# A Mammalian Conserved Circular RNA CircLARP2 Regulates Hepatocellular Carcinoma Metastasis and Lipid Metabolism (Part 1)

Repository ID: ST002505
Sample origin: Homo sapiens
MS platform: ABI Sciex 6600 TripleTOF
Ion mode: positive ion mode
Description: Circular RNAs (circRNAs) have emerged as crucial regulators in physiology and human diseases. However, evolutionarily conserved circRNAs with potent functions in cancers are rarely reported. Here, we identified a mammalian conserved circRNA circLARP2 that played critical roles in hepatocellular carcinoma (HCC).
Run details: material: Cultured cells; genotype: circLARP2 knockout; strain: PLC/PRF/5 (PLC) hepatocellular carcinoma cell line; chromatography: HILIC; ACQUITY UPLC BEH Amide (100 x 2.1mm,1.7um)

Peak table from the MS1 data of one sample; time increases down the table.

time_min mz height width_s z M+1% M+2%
14.04 735.7314 6.3e6 7 1 61 -
14.04 692.6648 5.9e6 9 - - -
14.04 988.7646 5.4e6 6 1 64 -
14.04 687.6271 3.7e6 10 1 46 -
14.04 646.6471 2.9e6 7 - - -
14.04 773.6546 2.1e6 7 - - -
14.04 692.6180 2.1e6 10 1 36 -
14.04 878.6604 1.7e6 9 - - -
14.04 657.5803 1.7e6 11 1 50 -
14.05 1296.2487 1.4e7 6 1 91 52
14.05 282.2786 1.4e7 11 - - -
14.05 860.6935 1.3e7 8 1 51 15
14.05 600.6066 1.2e7 6 1 47 -
14.05 1010.7461 3.6e6 6 1 56 19
14.05 732.5843 2.4e6 7 1 50 -
14.05 1341.3067 1.8e6 8 1 88 54
14.07 820.7004 1.4e7 7 1 54 16
14.07 693.6879 1.3e7 8 1 44 -
14.07 998.7461 5.7e6 7 1 67 31
14.07 266.2836 1.9e6 6 - - -
14.08 265.2714 1.9e7 11 1 9 -
14.08 976.7640 1.2e7 6 1 59 17
14.08 652.6591 9.2e6 8 1 43 15
14.08 838.7150 8.4e6 7 1 76 24
14.08 658.6488 6.6e6 8 - - -
14.08 659.6522 4.8e6 6 1 17 -
14.08 1390.8989 1.7e6 5 - - -
14.11 1292.2153 2.1e7 6 1 89 40
14.11 802.6304 1.2e7 9 1 51 18
14.11 1270.2335 7.2e6 5 1 111 48
14.11 636.6268 5.7e6 8 1 64 -
14.11 252.2680 4.0e6 10 - - -
14.11 283.2819 2.9e6 11 - - -
14.11 1367.9132 2.8e6 7 1 83 -
14.11 723.7304 2.6e6 10 - - -
14.11 695.6963 2.3e6 10 - - -
14.12 852.6462 1.4e7 8 1 55 -
14.12 1482.2990 6.6e6 11 - - -
14.12 667.6728 5.1e6 7 1 38 -
14.12 574.5916 4.9e6 7 1 50 -
14.12 661.6112 4.0e6 10 1 49 -
14.12 660.5672 2.6e6 9 1 43 -
14.14 1266.1995 1.3e7 5 1 98 39
14.15 1456.2830 1.4e7 6 1 92 48
14.15 843.7308 8.1e6 8 1 51 19
14.15 602.6225 4.7e6 6 1 38 -
14.15 711.6275 3.8e6 8 1 53 -
14.15 1244.2180 3.5e6 5 1 107 -
14.15 865.6076 2.0e6 7 1 48 -
14.15 1434.3001 2.0e6 5 1 128 72
14.17 1646.3678 1.9e7 7 1 114 62
14.17 857.7539 1.4e7 7 1 51 18
14.17 651.6462 1.2e7 7 - - -
14.17 1624.3864 9.2e6 6 1 115 49
14.17 666.6492 3.1e6 7 - - -
14.17 747.6075 2.8e6 11 1 49 -
14.17 913.8152 2.1e6 6 - - -
14.17 786.6716 2.0e6 10 - - -
14.18 656.6328 1.0e7 9 1 47 -
14.18 674.6433 3.6e6 5 1 43 -
14.18 236.2368 3.5e6 7 1 23 -
14.18 896.6481 2.4e6 9 1 62 -
14.18 922.7231 2.4e6 8 1 62 -
14.18 856.7372 2.3e6 6 - - -
14.18 368.3880 2.2e6 10 - - -
14.20 884.7087 1.4e7 10 1 65 20
14.20 850.6523 1.4e7 9 1 50 -
14.20 988.7641 7.9e6 7 1 74 24
14.20 880.7139 7.0e6 9 1 57 -
14.20 904.7133 6.5e6 8 1 48 -
14.20 646.6481 4.7e6 7 1 51 -
14.20 696.6254 2.3e6 11 1 35 -
14.20 824.6877 1.8e6 28 1 48 -
14.20 902.6636 1.6e6 9 1 47 -
14.21 1483.3034 6.5e6 10 1 46 -
14.22 970.7537 4.6e6 6 1 54 -
14.22 832.6762 2.9e6 10 1 73 -
14.22 671.5591 2.9e6 8 1 45 -
14.24 262.2525 2.1e7 6 1 16 -
14.24 854.6981 2.1e7 12 1 50 -
14.24 839.6955 1.6e7 8 1 49 -
14.24 1010.7462 4.5e6 5 1 63 23
14.24 802.6673 4.0e6 12 1 48 -
14.24 600.6065 3.5e6 7 - - -
14.24 591.5320 1.7e6 13 - - -
14.25 1318.2314 1.4e7 6 1 93 52
14.25 749.7477 3.0e6 6 1 51 16
14.25 280.2630 2.8e6 8 - - -
14.25 1296.2480 2.5e6 5 1 92 53
14.25 654.6387 2.2e6 6 1 33 -
14.25 907.6868 1.8e6 9 1 48 -
14.27 686.5835 7.8e6 7 1 50 17
14.27 693.6883 4.3e6 6 1 51 -
14.27 692.6653 3.6e6 8 - - -
14.27 721.7174 2.0e6 6 1 51 -
14.27 1205.8591 2.0e6 8 1 72 31
14.27 735.7317 2.0e6 6 1 66 -
14.28 828.6826 2.3e7 16 - - -
14.30 906.2577 8.5e6 6 1 89 75
14.30 1227.8413 3.3e6 7 1 63 30
14.30 876.6800 2.0e6 14 1 48 -
14.32 858.6925 9.3e6 19 1 54 -
14.33 851.6983 1.6e7 9 1 54 16
14.33 813.6829 8.8e6 3 1 54 -
14.33 782.5660 2.2e6 26 1 45 -
14.33 697.5738 1.6e6 7 1 43 -
14.34 919.6862 1.8e6 9 1 55 -
14.36 490.4976 3.2e6 7 1 39 -
14.36 685.5739 3.0e6 7 - - -
14.36 659.5582 2.4e6 10 - - -
14.36 878.6964 1.7e6 15 1 53 -
14.38 684.6262 3.1e6 6 - - -
14.39 1186.8153 3.8e6 7 1 69 28
14.39 1164.8337 3.5e6 8 1 79 29
14.41 856.7131 7.4e6 16 1 55 -
14.43 672.6255 2.4e7 8 1 47 11
14.43 804.6828 1.3e7 12 1 52 17
14.43 688.5997 2.3e6 7 1 47 12
14.43 826.6649 2.3e6 11 1 49 -
14.47 808.7013 5.9e6 7 1 56 19
14.47 826.7116 4.3e6 7 1 59 -
14.49 646.6100 1.3e7 8 1 45 -
14.49 652.6556 8.6e6 11 1 48 11
14.49 814.7139 8.5e6 7 - - -
14.49 606.6177 7.1e6 7 1 44 12
14.49 906.7301 2.0e6 15 1 68 17
14.51 836.6939 1.9e7 7 1 55 17
14.51 852.6777 4.5e6 9 1 52 -
14.51 880.7146 3.6e6 13 1 62 -
14.51 634.6474 3.1e6 8 1 50 12
14.52 946.7253 1.9e6 10 1 59 -
14.56 684.6257 1.7e7 6 1 45 12
14.56 662.6438 9.3e6 6 1 47 13
14.56 700.5989 1.8e6 7 1 56 -
14.57 668.6542 9.3e6 7 1 45 12
14.57 690.6362 3.9e6 6 1 51 10
14.57 626.6222 2.1e6 5 1 50 -
14.59 1320.2473 1.9e6 6 1 90 52
14.63 264.2681 1.4e7 7 1 20 -
14.63 786.6364 4.9e6 10 1 53 -
14.63 681.6889 2.8e6 7 1 48 13
14.64 600.6068 2.1e7 7 1 45 10
14.64 848.6941 2.0e7 9 1 51 20
14.64 1294.2313 1.4e7 6 1 90 47
14.64 808.7011 1.1e7 6 1 56 17
14.64 826.7110 7.7e6 7 1 57 16
14.64 646.6460 5.5e6 15 1 41 11
14.64 250.2525 4.2e6 7 1 16 -
14.64 680.6649 3.1e6 8 - - -
14.64 675.5866 3.0e6 9 1 32 -
14.64 737.7475 2.4e6 7 1 57 13
14.64 588.6069 2.3e6 7 1 48 -
14.66 984.7695 7.2e6 8 1 63 23
14.66 800.6880 5.7e6 13 1 52 16
14.67 1002.7799 1.3e7 8 1 68 25
14.67 660.6642 6.8e6 8 1 57 10
14.69 1024.7618 1.4e7 8 1 65 22
14.69 688.6216 1.9e6 7 1 43 -
14.71 920.7063 7.2e6 11 1 59 -
14.72 846.6931 2.5e7 9 1 57 -
14.72 624.6279 5.6e6 7 1 49 10
14.72 868.6749 3.1e6 9 1 56 -
14.77 607.5654 2.3e7 7 1 47 9
14.77 673.5731 1.7e7 13 1 46 -
14.77 663.5312 7.1e6 8 1 39 18
14.77 1230.1156 6.0e6 7 1 88 40
14.77 565.5545 6.0e6 7 1 43 9
14.77 313.2731 5.8e6 11 1 19 -
14.77 633.5814 2.9e6 12 1 59 -
14.77 1188.1059 2.5e6 7 1 97 37
14.77 668.6179 2.5e6 11 1 47 -
14.77 583.5653 2.1e6 7 1 43 -
14.77 924.7388 1.7e6 20 - - -
14.79 894.6904 1.4e7 11 1 61 18
14.79 1272.1263 5.1e6 7 1 94 40
14.79 962.6789 2.0e6 12 1 66 -
14.80 341.3045 8.3e6 8 1 22 -
14.80 642.6017 4.1e6 8 1 45 -
14.82 659.5948 4.3e6 9 1 53 12
14.82 694.6333 4.2e6 9 1 47 -
14.82 339.2889 3.6e6 14 - - -
14.82 395.3513 2.4e6 10 1 32 -
14.82 922.7199 2.3e6 14 1 56 -
14.83 865.7120 1.3e7 9 1 60 18
14.85 699.5886 1.8e7 10 1 49 11
14.85 715.5644 2.3e6 7 1 51 20
14.85 729.6145 1.8e6 6 1 54 -
14.87 631.5627 7.7e6 15 1 44 -
14.87 752.6904 5.7e6 7 1 57 17
14.87 482.9531 5.7e6 7 2 67 -
14.87 939.7877 5.7e6 7 1 61 20
14.87 726.6747 3.3e6 7 1 56 17
14.87 964.8991 2.7e6 6 1 61 24
14.87 689.5473 2.0e6 13 1 44 15
14.87 425.3769 2.0e6 6 1 28 -
14.88 725.6045 4.5e6 9 1 51 13
14.88 965.8037 2.0e6 16 1 77 28
14.93 657.5785 5.4e6 11 1 45 -
14.95 656.6305 4.0e6 7 1 48 -
14.95 385.3459 2.7e6 6 1 28 -
